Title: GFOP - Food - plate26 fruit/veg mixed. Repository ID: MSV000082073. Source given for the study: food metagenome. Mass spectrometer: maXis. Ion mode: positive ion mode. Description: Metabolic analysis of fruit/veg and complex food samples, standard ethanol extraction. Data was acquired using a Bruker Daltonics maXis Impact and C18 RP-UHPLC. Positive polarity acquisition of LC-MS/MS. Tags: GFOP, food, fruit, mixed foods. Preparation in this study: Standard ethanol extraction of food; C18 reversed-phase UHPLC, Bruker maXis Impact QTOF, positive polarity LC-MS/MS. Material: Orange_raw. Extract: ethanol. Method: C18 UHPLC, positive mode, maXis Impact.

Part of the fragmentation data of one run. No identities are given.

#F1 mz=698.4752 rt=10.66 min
<mz>93.0685 109.1009 123.1141 133.0947 135.1120 148.9958 183.0407 190.9005 203.0495 239.2317 263.2316 272.6966 311.2888 313.2722 337.2721 365.1011 571.4659 572.4666 573.4802 574.4876 575.4965 576.5020 577.5126 597.4813 599.4988 644.0987 698.4767</mz>
<RelativeIntensity>4 7 8 4 6 5 9 5 5 13 7 4 8 12 5 23 11 6 53 17 50 23 5 5 7 4 100</RelativeIntensity>

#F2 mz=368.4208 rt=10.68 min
<mz>60.0832 203.0505 312.3218 324.3206 325.3256 368.4202</mz>
<RelativeIntensity>2 2 2 34 8 100</RelativeIntensity>

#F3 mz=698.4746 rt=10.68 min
<mz>93.0682 95.0818 107.0839 109.1049 121.0992 141.1624 183.0365 203.0464 239.2351 261.2154 263.2364 311.2901 313.2695 317.2473 335.2571 365.1018 571.4668 572.4673 573.4811 574.4842 575.4955 576.5012 577.5029 597.4779 599.4962 601.5001 602.5116 603.5320 698.4769</mz>
<RelativeIntensity>3 5 3 4 3 3 11 6 6 6 6 4 6 4 3 14 7 5 40 13 56 20 3 4 4 4 3 3 100</RelativeIntensity>

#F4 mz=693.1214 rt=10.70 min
<mz>133.0807 190.8977 365.0917 691.4833 691.5112 691.6052 693.1189</mz>
<RelativeIntensity>6 5 4 4 6 15 100</RelativeIntensity>

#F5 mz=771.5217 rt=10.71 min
<mz>133.0829 194.9998 465.2391 767.4518 768.4515 769.4644 771.5209</mz>
<RelativeIntensity>4 7 5 6 20 14 100</RelativeIntensity>

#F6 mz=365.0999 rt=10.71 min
<mz>203.0484 324.3186 365.0971</mz>
<RelativeIntensity>85 59 100</RelativeIntensity>

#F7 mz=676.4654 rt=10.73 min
<mz>365.1014 575.4995 673.4285 673.7629 676.4651</mz>
<RelativeIntensity>5 6 5 7 100</RelativeIntensity>

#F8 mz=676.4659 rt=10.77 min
<mz>203.0490 284.8102 365.0989 676.4662</mz>
<RelativeIntensity>4 3 5 100</RelativeIntensity>

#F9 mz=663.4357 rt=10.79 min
<mz>311.2970 495.2607 551.3185 607.3785 661.4497 663.4324</mz>
<RelativeIntensity>8 5 6 4 5 100</RelativeIntensity>

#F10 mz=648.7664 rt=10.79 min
<mz>365.0970 537.2720 648.7570</mz>
<RelativeIntensity>7 9 100</RelativeIntensity>

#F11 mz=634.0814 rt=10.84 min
<mz>203.0419 283.2549 365.1015 631.3948 631.5218 631.6628 631.9052 632.4448 634.0829</mz>
<RelativeIntensity>5 5 15 6 10 7 10 24 100</RelativeIntensity>

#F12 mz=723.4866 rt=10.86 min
<mz>81.0692 93.0690 95.0838 107.0853 109.0999 119.0835 121.0984 133.0972 135.1128 148.9950 149.1314 155.0061 175.1448 183.0387 201.0503 245.2197 261.2166 263.2332 317.2462 335.2556 337.2660 338.2673 467.2478 573.4825 574.4819 575.4954 576.4968 595.4626 596.4584 597.4796 598.4831 599.4912 600.5033 601.5128 721.4754 723.4839</mz>
<RelativeIntensity>4 4 8 6 3 4 7 4 5 40 3 3 3 8 5 3 7 6 3 3 11 5 4 5 3 10 4 7 4 100 43 25 5 5 9 17</RelativeIntensity>

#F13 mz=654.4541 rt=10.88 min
<mz>653.4233 653.7727 654.0968 654.4506</mz>
<RelativeIntensity>6 5 7 100</RelativeIntensity>

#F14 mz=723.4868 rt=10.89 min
<mz>81.0704 93.0685 95.0846 107.0841 109.0999 121.0994 123.1135 135.1152 137.1272 147.1122 148.9939 149.1311 161.1290 163.1442 167.0063 175.1427 183.0383 189.1602 261.2167 263.2346 264.2385 335.2525 337.2680 467.2466 573.4761 575.4945 576.4995 595.4662 596.4654 597.4797 598.4821 599.4926 600.4956 601.5132 721.4779 723.4860</mz>
<RelativeIntensity>4 3 4 5 4 7 5 4 4 4 39 4 3 3 3 3 9 3 7 7 3 5 12 3 4 10 4 6 4 100 46 19 6 5 9 19</RelativeIntensity>

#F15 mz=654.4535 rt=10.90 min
<mz>652.6209 654.4512</mz>
<RelativeIntensity>5 100</RelativeIntensity>

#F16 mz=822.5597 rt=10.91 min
<mz>85.0997 767.4513 819.5211 819.8583 820.2051 820.5266 820.8743 822.5571</mz>
<RelativeIntensity>3 3 16 11 7 6 4 100</RelativeIntensity>

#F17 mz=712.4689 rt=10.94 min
<mz>203.0484 365.1021 573.4866 575.4936 589.5203 590.5146 712.4672</mz>
<RelativeIntensity>5 6 6 10 15 5 100</RelativeIntensity>

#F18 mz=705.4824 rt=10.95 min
<mz>141.1642 203.0482 365.0996 576.4987 577.5018 671.3813 702.4337 703.4557 705.4882</mz>
<RelativeIntensity>5 12 7 28 10 5 5 5 100</RelativeIntensity>

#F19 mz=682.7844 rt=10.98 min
<mz>682.7812 683.1172</mz>
<RelativeIntensity>74 100</RelativeIntensity>

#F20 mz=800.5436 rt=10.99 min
<mz>141.1611 365.1046 621.4795 800.5452</mz>
<RelativeIntensity>3 4 4 100</RelativeIntensity>

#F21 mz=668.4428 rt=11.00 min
<mz>133.0831 203.0469 283.2570 311.2880 365.1027 664.9411 666.6385 668.4401</mz>
<RelativeIntensity>5 4 5 25 4 4 5 100</RelativeIntensity>

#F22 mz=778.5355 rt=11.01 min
<mz>146.9790 148.9979 184.0692 365.1006 595.4709 597.4822 653.5358 775.5062 775.8404 776.1755 776.5133 776.8374 778.5329</mz>
<RelativeIntensity>5 3 51 3 4 18 4 33 38 23 15 6 100</RelativeIntensity>

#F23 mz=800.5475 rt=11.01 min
<mz>365.0984 745.4585 746.8120 800.5456</mz>
<RelativeIntensity>5 3 4 100</RelativeIntensity>

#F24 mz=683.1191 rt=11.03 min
<mz>384.3157 386.3374 387.3444 683.1165</mz>
<RelativeIntensity>6 7 4 100</RelativeIntensity>

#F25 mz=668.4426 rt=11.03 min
<mz>133.0859 181.0760 203.0488 283.2603 311.2921 312.2950 365.0996 668.4407</mz>
<RelativeIntensity>4 3 3 5 15 5 3 100</RelativeIntensity>

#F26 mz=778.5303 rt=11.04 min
<mz>117.0855 184.0701 335.1430 337.1569 337.2666 365.0992 595.4680 597.4784 775.5040 775.8371 776.1741 776.5060 776.8355 778.5292</mz>
<RelativeIntensity>2 36 3 4 3 3 3 12 31 41 23 11 5 100</RelativeIntensity>

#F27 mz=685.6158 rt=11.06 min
<mz>105.0687 117.0673 131.0832 181.0845 355.2958 365.0945 367.3014 384.3189 385.3241 386.3364 387.3403 388.3498 401.3464 402.3487 403.3620 404.3658 667.6088 668.6159 682.6848 682.7813 683.1133 683.2106 683.4692 683.7830 683.9722</mz>
<RelativeIntensity>10 4 5 2 9 2 4 67 19 100 28 4 18 7 17 6 21 10 3 48 61 3 75 16 53</RelativeIntensity>

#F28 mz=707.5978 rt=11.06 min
<mz>203.0514 365.1018 653.4371 705.4859 705.5911 705.9863 707.5975</mz>
<RelativeIntensity>1 1 1 10 1 11 100</RelativeIntensity>

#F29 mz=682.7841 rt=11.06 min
<mz>85.0998 105.0681 122.0955 131.0826 159.1133 187.1458 355.2957 367.2915 384.3206 385.3267 386.3366 387.3373 401.3458 402.3482 403.3636 404.3646 661.4414 667.6074 668.6092 669.6139 679.4543 682.7828</mz>
<RelativeIntensity>2 10 2 3 2 3 3 3 74 13 100 22 28 5 21 5 2 21 10 2 2 37</RelativeIntensity>

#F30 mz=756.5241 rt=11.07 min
<mz>141.1609 184.0697 365.1040 573.4997 575.4946 697.4631 753.5312 756.5203</mz>
<RelativeIntensity>5 67 8 5 7 4 5 100</RelativeIntensity>

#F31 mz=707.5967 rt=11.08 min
<mz>203.0480 705.4803 705.5856 705.9909 707.5978</mz>
<RelativeIntensity>1 2 4 3 100</RelativeIntensity>

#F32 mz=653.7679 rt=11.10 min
<mz>653.4315 653.7653 654.1006</mz>
<RelativeIntensity>100 97 70</RelativeIntensity>

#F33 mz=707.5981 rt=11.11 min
<mz>123.0416 203.0492 371.1519 705.4917 705.5785 705.9886 707.5959</mz>
<RelativeIntensity>4 6 3 10 15 8 100</RelativeIntensity>

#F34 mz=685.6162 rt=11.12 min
<mz>105.0694 365.0998 384.3253 385.3236 386.3380 387.3402 401.3416 403.3658 667.6014 682.7827 683.1170 683.4694 683.7883 683.9755</mz>
<RelativeIntensity>4 5 16 6 29 8 7 14 6 45 83 100 19 51</RelativeIntensity>

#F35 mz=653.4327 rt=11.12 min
<mz>283.2582 653.4294</mz>
<RelativeIntensity>3 100</RelativeIntensity>

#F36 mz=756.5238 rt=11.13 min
<mz>184.0694 185.0722 365.1018 573.4736 575.4940 631.5626 753.5222 756.5177</mz>
<RelativeIntensity>53 5 4 4 4 3 4 100</RelativeIntensity>

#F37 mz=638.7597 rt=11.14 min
<mz>283.2596 311.2912 635.1470 638.7522</mz>
<RelativeIntensity>19 13 6 100</RelativeIntensity>

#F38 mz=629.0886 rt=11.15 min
<mz>627.4052 629.0858</mz>
<RelativeIntensity>6 100</RelativeIntensity>

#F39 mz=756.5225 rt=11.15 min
<mz>184.0703 185.0767 365.1018 573.4767 575.4919 631.5553 702.1209 702.7914 731.8040 753.5229 756.5186</mz>
<RelativeIntensity>43 4 4 3 6 3 3 3 3 3 100</RelativeIntensity>

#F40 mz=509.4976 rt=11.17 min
<mz>226.2130 227.2150 243.2385 253.2598 254.2433 255.2475 256.2592 271.2688 281.0899 281.2896 282.2746 283.2782 299.3001 300.3026 310.3065 507.3228 509.4982</mz>
<RelativeIntensity>10 3 3 14 100 17 7 17 3 15 80 26 16 4 19 4 6</RelativeIntensity>
